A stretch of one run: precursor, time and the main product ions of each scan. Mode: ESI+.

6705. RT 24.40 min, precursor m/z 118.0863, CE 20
data = {118.086: 100}

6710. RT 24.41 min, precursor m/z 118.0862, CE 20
data = {118.086: 100}

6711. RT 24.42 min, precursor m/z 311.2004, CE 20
data = {311.201: 100}

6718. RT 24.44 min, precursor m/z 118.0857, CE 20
data = {118.086: 100}

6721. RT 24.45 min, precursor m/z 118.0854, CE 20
data = {72.080: 42, 118.086: 100}

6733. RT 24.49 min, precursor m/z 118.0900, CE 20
data = {118.086: 100}

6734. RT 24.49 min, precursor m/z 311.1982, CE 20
data = {311.198: 100}

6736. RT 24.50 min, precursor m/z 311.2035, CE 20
data = {311.199: 100}

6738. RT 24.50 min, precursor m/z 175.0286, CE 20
data = {118.087: 100}

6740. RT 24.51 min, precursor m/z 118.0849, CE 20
data = {118.086: 100}

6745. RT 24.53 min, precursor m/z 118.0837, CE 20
data = {118.086: 100}

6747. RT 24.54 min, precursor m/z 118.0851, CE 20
data = {118.087: 100}

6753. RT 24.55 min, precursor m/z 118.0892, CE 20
data = {118.087: 100}

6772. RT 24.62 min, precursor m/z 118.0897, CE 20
data = {118.086: 100}

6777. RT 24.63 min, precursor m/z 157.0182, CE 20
data = {98.975: 100}

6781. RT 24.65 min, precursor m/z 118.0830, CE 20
data = {118.087: 100}

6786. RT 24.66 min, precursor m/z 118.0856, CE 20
data = {118.086: 100}

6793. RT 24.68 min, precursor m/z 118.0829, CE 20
data = {118.088: 100}

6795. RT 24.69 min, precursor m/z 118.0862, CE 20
data = {118.086: 100}

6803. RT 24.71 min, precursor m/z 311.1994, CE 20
data = {311.200: 100}

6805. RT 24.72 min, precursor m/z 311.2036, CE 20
data = {311.202: 100}

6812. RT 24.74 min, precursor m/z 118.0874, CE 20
data = {118.087: 100}

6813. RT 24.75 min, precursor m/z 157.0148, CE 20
data = {98.975: 100}

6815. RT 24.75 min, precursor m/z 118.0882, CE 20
data = {118.086: 100}

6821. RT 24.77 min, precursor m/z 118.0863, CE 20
data = {118.086: 100}

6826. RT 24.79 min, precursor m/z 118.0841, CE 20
data = {118.086: 100}

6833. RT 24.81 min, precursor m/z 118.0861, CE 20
data = {118.086: 100}

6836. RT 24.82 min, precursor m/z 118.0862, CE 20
data = {118.087: 100}

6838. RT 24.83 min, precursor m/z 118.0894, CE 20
data = {118.086: 100}

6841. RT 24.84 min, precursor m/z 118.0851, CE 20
data = {118.086: 100}

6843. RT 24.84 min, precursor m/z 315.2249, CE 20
data = {315.232: 100}

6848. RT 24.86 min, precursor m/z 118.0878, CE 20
data = {118.086: 100}

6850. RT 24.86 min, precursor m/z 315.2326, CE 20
data = {315.232: 100}

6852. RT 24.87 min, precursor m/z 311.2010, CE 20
data = {311.200: 100}

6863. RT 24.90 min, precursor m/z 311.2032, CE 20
data = {311.199: 100}

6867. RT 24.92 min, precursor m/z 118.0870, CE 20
data = {118.086: 100}

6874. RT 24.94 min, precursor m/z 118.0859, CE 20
data = {118.087: 100}

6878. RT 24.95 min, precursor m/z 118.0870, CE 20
data = {118.087: 100}

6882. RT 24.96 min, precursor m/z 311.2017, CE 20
data = {311.201: 100}

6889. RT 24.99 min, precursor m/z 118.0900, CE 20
data = {118.086: 100}

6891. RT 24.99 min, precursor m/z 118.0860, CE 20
data = {118.087: 100}

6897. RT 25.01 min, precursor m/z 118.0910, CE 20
data = {118.087: 100}

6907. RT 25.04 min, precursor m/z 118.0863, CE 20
data = {118.086: 100}

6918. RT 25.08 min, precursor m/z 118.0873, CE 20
data = {118.086: 100}

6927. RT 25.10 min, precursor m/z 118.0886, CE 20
data = {118.086: 100}

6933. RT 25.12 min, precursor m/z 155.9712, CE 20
data = {98.976: 100}

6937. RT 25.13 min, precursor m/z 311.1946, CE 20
data = {311.203: 100}

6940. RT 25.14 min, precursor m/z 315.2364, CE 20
data = {315.229: 100}

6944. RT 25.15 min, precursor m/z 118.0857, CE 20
data = {118.086: 100}

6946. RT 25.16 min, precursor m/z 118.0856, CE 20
data = {118.086: 100}

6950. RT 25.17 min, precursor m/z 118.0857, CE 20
data = {118.086: 100}

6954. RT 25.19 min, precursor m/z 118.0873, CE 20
data = {118.087: 100}

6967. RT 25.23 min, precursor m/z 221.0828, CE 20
data = {98.976: 100}

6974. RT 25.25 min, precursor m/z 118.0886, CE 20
data = {118.087: 100}

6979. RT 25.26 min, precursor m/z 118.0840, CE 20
data = {118.087: 100}

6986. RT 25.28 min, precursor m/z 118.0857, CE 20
data = {72.082: 43, 118.086: 100}

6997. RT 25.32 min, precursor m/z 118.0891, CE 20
data = {118.087: 100}

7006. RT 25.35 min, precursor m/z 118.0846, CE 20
data = {118.087: 100}

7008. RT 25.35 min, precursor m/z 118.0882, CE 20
data = {118.087: 100}

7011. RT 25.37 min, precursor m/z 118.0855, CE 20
data = {118.086: 100}

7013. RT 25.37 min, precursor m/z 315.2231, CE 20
data = {315.229: 100}

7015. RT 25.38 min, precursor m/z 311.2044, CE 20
data = {311.199: 100}

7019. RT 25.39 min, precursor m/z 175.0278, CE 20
data = {118.086: 100}

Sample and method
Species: Homo sapiens
Acquired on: Bruker Impact II QqTOF
Material: serum
Clinical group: compensated NAFLD-related cirrhosis
Method: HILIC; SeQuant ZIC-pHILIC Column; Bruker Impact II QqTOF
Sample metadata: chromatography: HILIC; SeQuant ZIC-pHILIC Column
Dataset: Cirrhosis-related metabolomics study
